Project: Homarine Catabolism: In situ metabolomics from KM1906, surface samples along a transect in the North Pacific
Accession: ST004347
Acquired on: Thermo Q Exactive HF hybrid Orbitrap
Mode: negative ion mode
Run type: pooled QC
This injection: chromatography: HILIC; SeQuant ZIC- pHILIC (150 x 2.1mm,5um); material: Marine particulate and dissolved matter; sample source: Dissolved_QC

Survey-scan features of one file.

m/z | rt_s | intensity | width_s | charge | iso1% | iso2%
118.040 | 502 | 2.1e5 | 6 | - | - | -
130.040 | 502 | 1.9e5 | 4 | - | - | -
105.045 | 502 | 1.4e5 | 16 | - | - | -
157.051 | 502 | 1.3e5 | 5 | - | - | -
148.051 | 502 | 1.3e5 | 8 | - | - | -
107.024 | 503 | 7.3e4 | 10 | - | - | -
211.913 | 504 | 2.8e5 | 7 | - | - | -
212.240 | 504 | 1.1e5 | 17 | - | - | -
117.018 | 504 | 4.9e4 | 21 | - | - | -
153.039 | 505 | 2.7e5 | 20 | - | - | -
212.235 | 505 | 1.9e5 | 6 | - | - | -
63.961 | 505 | 4.2e4 | 10 | - | - | -
212.134 | 506 | 9.9e4 | 19 | - | - | -
175.021 | 506 | 9.3e4 | 21 | - | - | -
408.839 | 506 | 8.9e4 | 21 | - | - | -
94.931 | 506 | 7.8e4 | 7 | - | - | -
146.024 | 506 | 4.7e4 | 10 | - | - | -
302.683 | 507 | 1.0e5 | 15 | - | - | -
62.012 | 507 | 4.9e4 | 7 | - | - | -
87.008 | 508 | 5.1e4 | 23 | - | - | -
253.884 | 509 | 1.3e5 | 24 | - | - | -
304.681 | 509 | 1.2e5 | 12 | - | - | -
118.910 | 509 | 7.5e4 | 18 | - | - | -
164.899 | 509 | 5.9e4 | 11 | - | - | -
334.857 | 509 | 5.7e4 | 11 | - | - | -
123.586 | 509 | 3.8e4 | 8 | - | - | -
103.998 | 510 | 2.4e5 | 151 | - | - | -
180.827 | 510 | 1.8e5 | 13 | - | - | -
256.880 | 510 | 9.4e4 | 22 | - | - | -
176.904 | 510 | 8.5e4 | 20 | - | - | -
174.906 | 510 | 8.4e4 | 14 | - | - | -
129.055 | 510 | 6.3e4 | 28 | - | - | -
169.849 | 510 | 6.1e4 | 23 | - | - | -
72.992 | 510 | 4.7e4 | 7 | - | - | -
182.825 | 511 | 2.6e5 | 14 | - | - | -
306.679 | 511 | 9.4e4 | 11 | - | - | -
276.864 | 511 | 8.1e4 | 15 | - | - | -
163.896 | 511 | 7.6e4 | 24 | - | - | -
274.867 | 511 | 7.3e4 | 25 | - | - | -
333.860 | 511 | 7.1e4 | 21 | - | - | -
61.036 | 511 | 6.7e4 | 9 | - | - | -
120.908 | 511 | 6.0e4 | 12 | - | - | -
284.268 | 511 | 4.1e4 | 10 | - | - | -
184.823 | 512 | 1.3e5 | 15 | - | - | -
249.970 | 512 | 6.3e4 | 10 | - | - | -
410.837 | 513 | 7.1e4 | 22 | - | - | -
110.024 | 513 | 4.5e4 | 9 | - | - | -
292.005 | 513 | 3.7e4 | 10 | - | - | -
294.904 | 514 | 7.6e4 | 36 | - | - | -
158.022 | 514 | 5.0e4 | 12 | - | - | -
143.107 | 515 | 2.3e5 | 162 | - | - | -
212.017 | 515 | 1.0e5 | 60 | - | - | -
139.977 | 515 | 3.9e4 | 8 | - | - | -
255.882 | 516 | 1.5e5 | 18 | - | - | -
165.894 | 516 | 7.9e4 | 26 | - | - | -
414.877 | 516 | 4.7e4 | 8 | - | - | -
281.249 | 516 | 4.4e4 | 10 | - | - | -
183.052 | 516 | 6.9e4 | 11 | - | - | -
145.051 | 517 | 2.0e5 | 4 | - | - | -
120.056 | 517 | 1.9e5 | 4 | - | - | -
82.040 | 517 | 1.9e5 | 7 | - | - | -
105.045 | 517 | 1.8e5 | 5 | - | - | -
121.051 | 517 | 1.6e5 | 4 | - | - | -
171.067 | 517 | 1.5e5 | 4 | - | - | -
136.051 | 517 | 1.5e5 | 7 | - | - | -
82.029 | 517 | 1.4e5 | 6 | - | - | -
150.067 | 517 | 1.3e5 | 6 | - | - | -
159.067 | 517 | 1.3e5 | 4 | - | - | -
124.051 | 517 | 1.2e5 | 6 | - | - | -
131.036 | 517 | 1.2e5 | 5 | - | - | -
133.051 | 517 | 1.0e5 | 10 | - | - | -
122.035 | 517 | 8.3e4 | 3 | - | - | -
227.298 | 517 | 7.3e4 | 11 | - | - | -
262.908 | 517 | 6.4e4 | 10 | - | - | -
222.927 | 517 | 5.5e4 | 14 | - | - | -
224.876 | 517 | 5.4e4 | 7 | - | - | -
167.851 | 517 | 5.3e4 | 18 | - | - | -
166.957 | 518 | 1.1e5 | 19 | - | - | -
137.035 | 518 | 9.0e4 | 23 | - | - | -
198.079 | 518 | 7.0e4 | 5 | - | - | -
100.039 | 518 | 4.5e4 | 9 | - | - | -
154.087 | 520 | 5.2e4 | 9 | - | - | -
96.969 | 520 | 4.3e4 | 20 | - | - | -
227.294 | 521 | 8.5e4 | 49 | - | - | -
71.013 | 521 | 6.3e4 | 37 | - | - | -
63.961 | 521 | 3.6e4 | 8 | - | - | -
152.035 | 522 | 9.9e4 | 57 | - | - | -
214.081 | 524 | 3.2e5 | 7 | - | - | -
128.034 | 524 | 7.1e4 | 39 | - | - | -
94.029 | 525 | 1.9e5 | 21 | - | - | -
358.881 | 525 | 5.3e4 | 10 | - | - | -
124.121 | 526 | 1.6e5 | 17 | - | - | -
272.019 | 526 | 4.5e4 | 12 | - | - | -
61.027 | 526 | 4.5e4 | 9 | - | - | -
90.970 | 527 | 2.1e5 | 42 | - | - | -
169.098 | 527 | 7.2e4 | 17 | - | - | -
406.869 | 527 | 5.4e4 | 8 | - | - | -
135.035 | 528 | 5.0e4 | 45 | - | - | -
212.240 | 529 | 1.3e5 | 7 | - | - | -
366.036 | 529 | 4.5e4 | 16 | - | - | -
